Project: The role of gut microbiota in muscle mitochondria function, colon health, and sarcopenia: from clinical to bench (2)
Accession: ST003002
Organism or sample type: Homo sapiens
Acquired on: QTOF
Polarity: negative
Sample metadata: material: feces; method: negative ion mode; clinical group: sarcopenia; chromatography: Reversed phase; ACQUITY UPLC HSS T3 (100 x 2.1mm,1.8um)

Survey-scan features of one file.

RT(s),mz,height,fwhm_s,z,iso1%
740,245.895,3.3e2,3,-,-
740,143.868,1.5e3,4,-,-
740,145.865,1.1e3,3,-,-
740,177.913,1.1e3,3,-,-
740,191.857,8.9e2,4,-,-
740,218.876,5.5e2,3,-,-
740,141.936,5.1e2,4,-,-
740,135.896,4.7e2,10,-,-
740,168.835,4.7e2,6,-,-
740,193.854,3.7e2,4,-,-
741,179.910,4.1e2,2,-,-
741,232.873,3.3e2,15,-,-
741,155.865,1.6e3,10,-,-
741,168.913,1.0e3,9,-,-
741,259.816,8.8e2,2,-,-
742,172.882,6.3e2,10,-,-
742,955.967,8.9e2,4,-,-
742,190.852,8.9e2,6,-,-
742,166.835,8.9e2,6,-,-
742,170.911,7.1e2,4,-,-
742,144.870,6.0e2,2,-,-
742,94.981,5.8e2,5,-,-
742,173.886,5.7e2,4,-,-
742,92.929,5.2e2,5,-,-
742,146.867,4.8e2,2,-,-
742,94.926,3.9e2,3,-,-
742,208.825,3.8e2,6,-,-
743,136.892,1.4e3,9,-,-
743,97.932,8.0e2,13,-,-
743,158.847,7.7e2,21,-,-
743,198.808,5.7e2,23,-,-
743,196.811,3.8e2,6,-,-
743,163.839,3.6e2,2,-,-
743,192.849,3.5e2,3,-,-
743,250.873,2.9e2,4,-,-
743,193.816,1.1e3,6,-,-
743,171.889,8.9e2,3,-,-
743,241.793,7.7e2,11,-,-
743,216.853,7.6e2,8,-,-
743,182.929,4.9e2,4,-,-
744,253.846,4.0e2,5,-,-
744,157.863,3.1e2,13,-,-
744,243.791,5.5e2,13,-,-
744,279.767,3.1e2,4,-,-
745,198.907,1.1e3,17,-,-
745,217.870,6.5e2,3,-,-
745,218.874,4.9e2,5,-,-
745,200.905,4.6e2,15,-,-
745,161.914,3.4e2,7,-,-
745,277.893,3.1e2,6,-,-
745,245.895,1.2e3,4,-,-
745,280.867,5.1e2,3,-,-
745,199.902,3.0e2,2,-,-
746,115.921,6.1e2,9,-,-
746,83.932,3.9e2,3,-,-
746,201.834,3.9e2,10,-,-
746,195.933,1.2e3,18,-,-
746,150.938,3.1e2,4,-,-
747,59.015,3.3e2,9,-,-
747,141.017,5.4e2,13,-,-
747,134.867,3.7e2,11,-,-
747,141.937,3.6e2,4,-,-
747,268.953,2.8e2,3,-,-
747,981.014,2.8e2,11,-,-
747,154.868,2.6e2,3,-,-
748,201.905,4.1e2,14,-,-
749,363.941,3.4e2,8,-,-
749,173.013,2.7e2,4,-,-
750,217.862,3.7e2,2,-,-
751,222.952,1.4e3,14,-,-
751,201.889,3.4e2,4,-,-
752,197.930,4.1e2,17,-,-
752,146.966,1.2e3,15,-,-
753,196.811,3.9e2,12,-,-
753,163.839,2.5e2,4,-,-
754,185.876,3.0e2,4,-,-
754,119.947,5.9e2,23,-,-
754,181.839,3.8e2,9,-,-
754,211.946,2.4e2,4,-,-
755,217.867,3.8e2,4,-,-
755,184.885,3.1e2,9,-,-
755,189.957,3.6e2,3,-,-
755,148.968,3.0e2,3,-,-
756,177.845,9.3e2,10,-,-
756,179.841,9.3e2,11,-,-
756,223.848,8.3e2,13,-,-
756,125.874,8.3e2,10,-,-
758,127.871,6.0e2,14,-,-
758,297.732,3.4e2,9,-,-
758,122.894,4.7e2,14,-,-
759,197.903,1.7e3,15,-,-
759,181.937,4.3e2,6,-,-
760,257.924,4.3e2,22,-,-
761,983.989,3.3e2,22,-,-
761,384.934,4.3e2,37,-,-
761,135.915,3.4e2,8,-,-
762,368.789,6.0e2,19,-,-
762,330.842,1.8e3,16,-,-
762,238.888,6.6e2,31,-,-
762,374.805,5.8e2,27,-,-
762,250.846,4.2e2,15,-,-
762,256.852,2.7e2,4,-,-
763,150.938,7.2e2,26,-,-
763,212.901,3.9e2,28,-,-
763,294.892,3.0e2,5,-,-
763,243.845,7.9e2,12,-,-
763,115.921,5.2e2,7,-,-
763,314.873,4.6e2,5,-,-
763,259.839,3.3e2,5,-,-
764,249.839,4.4e2,4,-,-
764,254.949,1.8e3,21,-,-
764,151.887,1.6e3,21,-,-
764,81.954,1.6e3,17,-,-
764,270.829,9.9e2,24,-,-
764,196.885,6.1e2,11,-,-
764,152.917,5.5e2,17,-,-
764,384.760,4.7e2,20,-,-
764,345.808,4.0e2,12,-,-
764,118.942,3.9e2,5,-,-
765,178.951,1.2e3,22,-,-
765,352.823,1.1e3,16,-,-
765,248.845,6.3e2,24,-,-
765,218.887,4.8e2,16,-,-
765,196.924,4.4e2,18,-,-
765,272.828,3.8e2,16,-,-
765,163.888,2.9e2,4,-,-
765,179.882,1.0e3,14,-,-
766,466.759,2.6e2,4,-,-
766,514.891,2.4e2,3,-,-
766,167.882,1.8e3,33,-,-
766,271.836,3.4e2,4,-,-
766,167.904,3.3e2,10,-,-
766,265.918,3.2e2,3,-,-
767,195.878,3.2e2,7,-,-
767,406.742,2.8e2,4,-,-
767,336.857,5.7e2,23,-,-
767,390.772,3.3e2,16,-,-
768,503.701,4.9e2,17,-,-
768,488.738,4.4e2,12,-,-
768,450.790,3.7e2,13,-,-
768,157.863,3.3e2,8,-,-
769,314.875,6.0e2,19,-,-
769,183.877,4.5e2,33,-,-
769,209.902,3.2e2,10,-,-
769,389.769,6.2e2,25,-,-
769,245.842,5.1e2,13,-,-
770,983.990,3.3e2,7,-,-
770,200.945,3.1e2,15,-,-
770,367.788,6.2e2,18,-,-
771,346.814,4.5e2,23,-,-
771,162.893,3.0e2,7,-,-
771,329.841,7.7e2,28,-,-
772,135.915,3.0e2,4,-,-
772,251.845,3.0e2,5,-,-
773,226.824,3.7e2,17,-,-
773,157.863,3.2e2,6,-,-
774,514.891,2.9e2,4,-,-
774,180.831,4.3e2,55,-,-
775,203.857,4.5e2,50,-,-
775,118.942,3.4e2,10,-,-
775,245.863,4.8e2,2,-,-
777,287.830,5.2e2,20,-,-
777,184.884,2.5e2,4,-,-
778,405.827,3.5e2,22,-,-
778,172.881,3.4e2,4,-,-
778,305.880,2.6e2,9,-,-
778,134.865,2.7e2,8,-,-
779,178.963,5.3e2,6,-,-
781,245.843,3.0e2,5,-,-
781,393.893,3.1e2,8,-,-
782,268.953,2.8e2,3,-,-
783,245.863,5.4e2,7,-,-
783,200.945,3.9e2,19,-,-
784,245.866,7.7e2,33,-,-
784,221.825,6.3e2,21,-,-
784,247.865,2.7e2,13,-,-
785,168.911,3.3e2,10,-,-
787,514.891,2.8e2,4,-,-
788,255.232,3.8e2,15,-,-
788,124.891,3.4e2,5,-,-
789,305.797,5.2e2,26,-,-
789,955.968,2.8e2,3,-,-
789,405.827,2.6e2,5,-,-
790,216.879,3.3e2,4,-,-
790,141.017,3.1e2,5,-,-
791,255.821,4.0e2,50,-,-
791,393.893,3.6e2,33,-,-
791,273.826,2.6e2,3,-,-
792,172.881,3.0e2,12,-,-
792,257.819,3.9e2,36,-,-
793,185.876,3.4e2,12,-,-
793,214.880,2.9e2,6,-,-
793,374.807,2.5e2,2,-,-
793,248.843,3.3e2,4,-,-
793,314.876,2.7e2,5,-,-
794,87.926,3.0e2,6,-,-
794,283.263,2.5e2,3,-,-
795,226.824,2.9e2,4,-,-
797,181.938,3.6e2,16,-,-
798,220.855,2.4e2,2,-,-
